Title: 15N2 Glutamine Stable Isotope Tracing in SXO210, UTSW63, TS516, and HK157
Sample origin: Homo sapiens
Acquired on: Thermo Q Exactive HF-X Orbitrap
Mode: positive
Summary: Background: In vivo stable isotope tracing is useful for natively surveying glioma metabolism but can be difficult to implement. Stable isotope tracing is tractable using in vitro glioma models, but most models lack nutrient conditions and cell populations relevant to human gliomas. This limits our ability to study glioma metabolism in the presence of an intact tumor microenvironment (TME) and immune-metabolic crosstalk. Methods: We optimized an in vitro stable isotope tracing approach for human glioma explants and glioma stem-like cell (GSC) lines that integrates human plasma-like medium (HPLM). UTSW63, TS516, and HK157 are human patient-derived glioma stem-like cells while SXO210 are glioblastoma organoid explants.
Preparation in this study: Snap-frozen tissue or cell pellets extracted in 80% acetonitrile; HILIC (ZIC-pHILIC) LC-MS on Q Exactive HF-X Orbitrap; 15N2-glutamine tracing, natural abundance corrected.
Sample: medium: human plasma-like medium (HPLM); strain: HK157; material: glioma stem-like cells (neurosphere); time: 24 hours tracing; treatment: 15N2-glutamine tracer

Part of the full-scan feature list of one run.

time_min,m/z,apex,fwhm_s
4.74,140.037,5.1e5,9
4.74,171.112,5.0e5,54
4.76,75.055,1.3e6,11
4.78,89.071,1.3e6,19
4.80,75.055,1.2e6,4
4.80,137.046,9.7e5,7
4.84,141.113,1.2e6,53
4.86,88.076,5.4e5,6
4.88,102.128,2.2e6,6
4.88,250.051,6.3e5,169
4.90,175.001,4.4e5,11
4.92,137.046,2.4e6,9
4.92,159.028,7.8e5,9
4.94,146.027,2.6e6,7
4.94,83.060,1.6e6,15
4.96,118.086,1.9e6,7
4.96,102.128,1.9e6,8
4.96,130.159,1.5e6,6
4.98,83.060,9.5e5,4
5.00,75.055,1.2e6,18
5.00,218.138,7.5e5,8
5.05,118.086,2.4e6,11
5.05,102.128,2.3e6,15
5.05,130.159,2.1e6,21
5.05,234.077,5.8e5,131
5.09,170.129,1.9e6,23
5.11,88.076,5.1e5,47
5.13,171.149,7.4e5,45
5.13,198.160,6.0e5,21
5.13,78.956,4.1e5,6
5.15,112.051,1.5e6,13
5.19,83.060,1.4e6,11
5.19,89.071,1.1e6,13
5.19,75.055,1.0e6,11
5.21,112.051,3.8e6,4
5.21,102.128,1.8e6,8
5.23,118.123,1.1e6,25
5.23,160.901,1.0e6,19
5.27,112.051,4.5e6,8
5.27,104.992,5.1e5,20
5.33,88.112,1.9e6,5
5.35,83.060,1.2e6,8
5.37,157.134,5.4e6,14
5.37,118.086,2.5e6,7
5.37,75.055,6.3e5,16
5.39,88.112,2.6e6,4
5.39,160.901,1.3e6,9
5.39,128.954,1.3e6,23
5.43,120.081,1.2e6,4
5.43,184.144,5.2e5,13
5.48,158.154,3.9e5,15
5.50,166.086,9.4e6,8
5.50,120.081,5.8e6,5
5.50,118.086,5.1e6,8
5.50,83.060,1.4e6,9
5.50,103.054,4.5e5,8
5.54,120.081,5.9e6,9
5.56,86.096,7.7e5,4
5.56,156.042,7.6e5,4
5.60,118.086,6.5e7,5
5.60,170.129,9.8e6,29
5.60,83.060,1.3e6,10
5.60,111.092,1.0e6,30
5.60,137.046,4.8e5,10
5.62,204.123,2.2e7,8
5.62,86.096,3.1e6,5
5.62,307.043,4.2e5,10
5.64,118.086,7.6e7,7
5.64,132.102,1.3e7,7
5.64,156.042,5.7e6,8
5.64,176.139,1.5e6,9
5.66,140.068,1.5e6,8
5.68,118.086,6.8e7,5
5.68,74.096,2.3e6,8
5.68,335.105,2.0e6,8
5.70,220.117,6.5e5,8
5.72,104.992,1.1e6,27
5.76,78.956,5.0e5,23
5.81,74.096,1.6e6,9
5.83,83.060,1.4e6,14
5.83,88.076,4.4e5,5
5.85,132.102,3.8e6,11
5.85,86.096,2.0e6,6
5.85,89.071,7.5e5,9
5.85,171.149,4.4e5,7
5.89,107.967,7.2e5,9
5.89,139.914,3.9e5,8
6.03,128.954,1.9e6,12
6.03,112.050,5.0e5,13
6.05,160.901,1.7e6,22
6.09,83.060,1.4e6,14
6.11,188.071,1.8e6,8
6.11,205.097,1.5e6,8
6.15,88.076,5.0e5,22
6.17,150.058,1.1e6,7
6.25,144.928,3.2e6,25
6.25,128.954,2.1e6,13
6.25,89.071,7.9e5,23
6.25,78.956,5.5e5,23
6.28,83.060,1.1e6,7
6.32,160.901,1.7e6,12
6.34,104.992,1.6e6,5
6.34,140.002,7.6e5,41
6.36,353.116,1.1e6,8
6.38,116.071,2.1e6,4
6.38,165.051,2.1e6,45
6.38,104.992,1.7e6,5
6.38,88.076,5.1e5,11
6.42,181.028,2.5e6,46
6.44,104.992,1.8e6,9
6.48,116.071,1.1e8,5
6.48,118.086,8.5e6,10
6.50,116.071,1.4e8,7
6.50,160.034,2.5e6,7
6.50,250.051,2.5e6,8
6.50,72.081,1.2e6,6
6.50,176.008,6.6e5,8
6.52,118.086,8.3e6,7
6.52,70.065,8.5e5,7
6.52,269.018,8.1e5,10
6.52,154.026,5.8e5,6
6.54,116.071,1.4e8,5
6.54,72.081,9.4e5,7
6.54,198.087,6.1e5,8
6.58,116.071,5.3e7,3
6.62,118.086,3.9e6,9
6.63,212.095,2.1e6,50
6.63,83.060,1.1e6,9
6.65,118.122,2.9e6,6
6.67,299.043,2.1e6,9
6.67,171.149,5.5e5,101
6.69,239.106,3.1e7,9
6.69,261.088,7.8e6,8
6.69,277.062,5.6e6,7
6.69,157.133,3.9e6,6
6.69,283.069,2.2e6,8
6.69,297.158,1.7e6,8
6.69,315.017,4.4e5,8
6.69,499.185,4.0e5,7
6.71,118.123,2.9e7,6
6.71,100.112,7.1e5,6
6.75,118.123,2.6e7,7
6.75,170.129,2.3e6,9
6.75,88.112,1.0e6,8
6.77,181.028,2.5e6,19
6.79,165.051,2.2e6,17
6.79,162.075,5.0e5,3
6.79,162.152,4.7e5,8
6.79,162.117,4.0e5,10
6.81,144.928,2.6e6,23
6.81,140.002,8.3e5,19
6.81,183.061,5.0e5,19
6.83,162.112,1.0e8,8
6.83,128.953,1.8e6,12
6.83,160.901,1.8e6,19
6.83,83.060,1.2e6,25
6.83,102.091,4.7e5,9
6.87,146.117,5.9e5,7
6.91,182.081,3.3e6,8
6.91,136.076,5.0e5,9
7.04,122.081,2.0e6,13
7.06,118.086,2.1e6,6
7.12,104.071,1.8e6,8
7.12,100.112,1.0e6,4
7.14,118.086,2.3e6,22
7.18,198.140,6.3e5,5
7.20,256.142,3.9e6,8
7.20,250.051,9.0e5,9
7.20,417.151,5.4e5,6
7.22,198.089,1.3e8,7
7.22,100.112,1.8e7,6
7.22,257.137,8.3e6,7
7.22,220.071,5.5e6,7
7.22,236.044,3.4e6,7
7.22,242.052,1.1e6,8
7.22,395.170,1.0e6,6
7.22,258.026,7.8e5,9
7.26,198.036,4.8e5,9
7.28,100.112,6.4e6,6
7.32,80.948,5.1e5,14
7.37,132.077,2.2e7,5
7.37,112.896,5.5e5,13
7.39,74.096,1.3e6,9
7.41,132.067,5.8e6,5
7.41,86.060,6.7e5,7
7.41,133.073,4.3e5,7
7.43,170.032,3.1e6,3
7.47,132.077,5.2e8,6
7.49,132.077,5.4e8,5
7.49,258.110,6.3e6,7
7.49,170.032,4.7e6,8
7.49,176.040,1.1e6,9
7.49,280.091,1.1e6,9
7.49,296.065,7.1e5,8
7.49,345.066,5.6e5,6
7.49,285.127,5.4e5,6
7.49,307.110,4.8e5,7
7.49,224.829,4.5e5,7
7.51,154.059,5.1e6,8
7.51,263.146,3.0e6,7
7.51,136.048,2.1e6,8
7.51,192.014,1.2e6,8
7.51,329.091,4.3e5,6
7.53,132.077,5.2e8,3
7.53,133.080,2.1e7,7
7.53,90.055,1.6e7,6
7.53,191.125,5.4e6,10
7.53,133.074,3.3e6,9
7.53,114.066,1.5e6,10
7.53,190.130,7.1e5,9
7.53,247.057,5.2e5,6
7.57,132.077,3.5e8,6
7.57,120.065,9.4e6,3
7.57,224.831,4.4e5,10
7.59,156.077,1.0e7,3
7.60,132.080,2.1e6,13
7.60,132.081,1.0e6,11
7.60,178.058,5.3e5,7
7.62,164.029,8.4e5,7
7.64,90.055,6.2e7,5
7.64,156.077,5.4e7,5
7.64,122.081,3.4e7,6
7.64,120.066,2.9e7,6
7.64,110.071,1.3e7,5
7.64,102.055,3.3e6,7
7.64,203.052,2.5e6,5
7.64,74.060,2.0e6,8
7.64,83.060,1.4e6,15
7.64,155.081,1.2e6,6
7.64,104.070,1.1e6,6
7.64,119.104,8.3e5,6
7.64,134.019,6.4e5,5
7.64,88.076,5.9e5,34
7.64,349.117,5.4e5,11
7.66,212.095,1.2e7,11
7.66,110.027,3.1e6,3
7.66,198.097,2.2e6,5
7.66,112.896,1.7e6,7
7.66,96.922,1.3e6,8
7.66,80.948,9.5e5,8
7.66,231.062,8.8e5,11
7.66,85.028,4.0e5,3
7.66,180.086,4.0e5,3
7.68,302.070,1.0e6,7
7.68,713.066,8.5e5,8
7.68,84.044,4.2e5,9
7.70,711.069,7.0e5,8
7.70,715.062,6.8e5,7
7.72,130.050,5.7e6,3
7.74,147.076,2.7e7,3
7.74,274.091,5.3e5,9
7.74,333.085,5.0e5,9
7.76,84.044,1.7e7,3
7.76,110.027,1.1e7,6
7.76,332.562,4.3e5,3
7.78,126.022,5.8e7,6
7.78,148.004,4.4e6,6
7.78,169.985,3.1e6,7
7.78,185.959,2.4e6,7
7.78,163.977,2.1e6,5
7.78,201.933,1.3e6,7
7.78,251.036,8.6e5,5
7.78,316.982,7.2e5,6
7.78,420.014,6.0e5,5
7.78,213.098,5.1e5,11
7.78,364.903,4.6e5,5
7.78,85.028,4.5e5,5
7.78,143.048,4.1e5,6
7.78,398.032,3.9e5,5
7.80,147.076,3.2e8,8
7.80,130.050,1.9e8,8
7.80,84.044,5.8e7,3
7.80,101.071,2.3e6,8
7.80,271.143,1.8e6,5
7.80,148.073,1.4e6,5
7.80,332.955,1.2e6,6
7.80,149.081,9.8e5,8
7.80,171.076,8.4e5,10
7.80,348.930,7.8e5,6
7.80,479.952,6.9e5,6
7.80,495.926,5.3e5,6
7.80,224.830,5.2e5,9
7.80,80.049,4.8e5,10
7.83,84.044,3.3e7,3
7.83,206.124,2.7e6,7
7.83,354.010,5.9e5,5
7.83,147.086,5.6e5,10
7.83,338.036,4.6e5,5
7.83,316.054,4.4e5,5
7.85,169.058,2.4e7,7
7.85,185.032,1.6e7,7
7.85,664.115,2.5e6,10
7.85,147.073,1.0e6,8
7.85,130.022,8.5e5,7
7.85,151.048,7.1e5,7
7.85,130.047,5.7e5,10
7.85,564.049,3.9e5,8
7.87,104.107,5.4e6,7
7.87,207.014,3.3e6,8
7.87,359.090,1.2e6,7
7.87,375.064,1.1e6,7
7.87,222.988,6.7e5,8
7.87,686.097,5.0e5,9
7.87,527.141,4.8e5,7
7.87,152.032,4.6e5,8
7.87,543.115,4.4e5,7
7.89,191.040,5.6e6,6
7.93,104.107,9.4e6,3
7.95,133.061,6.5e6,3
7.99,133.061,1.1e7,6
7.99,76.039,3.3e6,3
7.99,177.025,1.8e6,6
7.99,192.998,1.5e6,7
8.01,155.043,2.4e6,6
8.01,87.055,5.9e5,6
8.01,171.016,4.2e5,7
8.04,156.077,2.4e6,10
8.08,76.039,7.2e6,6
8.10,206.055,5.4e6,10
8.10,222.029,4.8e6,8
8.10,106.050,3.8e6,3
8.10,271.143,7.6e5,11
8.12,184.073,1.8e8,8
8.12,367.139,1.7e7,6
8.12,262.050,6.9e6,7
8.12,86.096,1.4e6,8
8.12,125.000,1.3e6,6
8.12,389.120,1.0e6,6
8.12,243.121,9.8e5,7
8.12,427.105,9.6e5,6
8.12,198.089,4.0e5,9
8.12,395.160,4.0e5,7
8.14,84.044,5.5e5,6
8.14,98.984,4.2e5,8
8.16,308.091,5.6e7,9
8.16,513.138,1.8e6,7
8.16,216.063,8.7e5,8
8.16,179.048,7.1e5,9
8.16,535.120,5.2e5,9
8.16,184.081,3.9e5,8
8.18,104.107,1.8e7,11
8.18,88.039,6.4e5,7
8.18,233.058,4.5e5,7
8.20,148.060,4.4e7,3
8.20,330.073,1.6e7,9
8.20,106.050,1.4e7,5
8.20,346.047,1.2e7,8
8.20,352.054,1.2e6,9
8.22,84.044,1.7e7,3
8.22,130.050,1.6e7,3
8.22,368.028,8.8e5,9
8.22,374.036,7.1e5,8
8.22,390.010,5.1e5,8
8.24,176.103,2.1e7,7
8.24,159.076,1.2e7,7
8.24,102.055,9.2e6,5
8.24,214.059,6.8e6,7
8.26,198.085,4.8e6,7
8.26,250.051,2.3e6,16
8.26,365.105,7.8e5,18
8.26,113.071,7.3e5,9
8.27,148.061,2.3e8,6
8.27,84.044,4.6e7,3
8.27,130.050,4.5e7,7
8.27,104.107,1.5e7,7
8.27,212.095,5.6e6,16
8.27,170.042,1.6e6,6
8.27,186.016,1.4e6,7
8.27,361.059,5.6e5,7
8.27,80.049,5.1e5,8
8.27,85.028,4.5e5,7
8.27,231.062,4.4e5,13
8.27,224.829,4.3e5,7
8.27,131.034,4.0e5,7
8.29,84.044,3.8e7,5
8.29,192.024,2.8e6,8
8.29,207.998,1.2e6,8
8.29,269.018,8.3e5,17
8.29,381.078,6.5e5,15
8.29,234.076,5.7e5,13
8.29,245.113,4.5e5,8
8.31,84.044,2.4e7,5
8.31,374.095,5.7e5,9
8.33,358.121,4.6e5,9
8.35,162.076,1.4e6,6
8.37,104.107,1.2e7,10
8.41,134.045,2.3e7,7
8.41,122.081,8.2e6,25
8.41,178.009,2.7e6,7
8.41,88.039,2.2e6,6
8.41,193.983,1.5e6,6
8.41,74.024,5.1e5,6
8.51,331.045,4.3e6,8
8.51,353.026,1.2e6,8
8.54,171.149,4.7e5,45
8.56,75.055,7.3e5,78
8.58,89.071,1.7e6,11
8.60,122.081,8.5e6,11
8.60,212.053,5.6e5,7
8.64,142.027,1.0e7,11
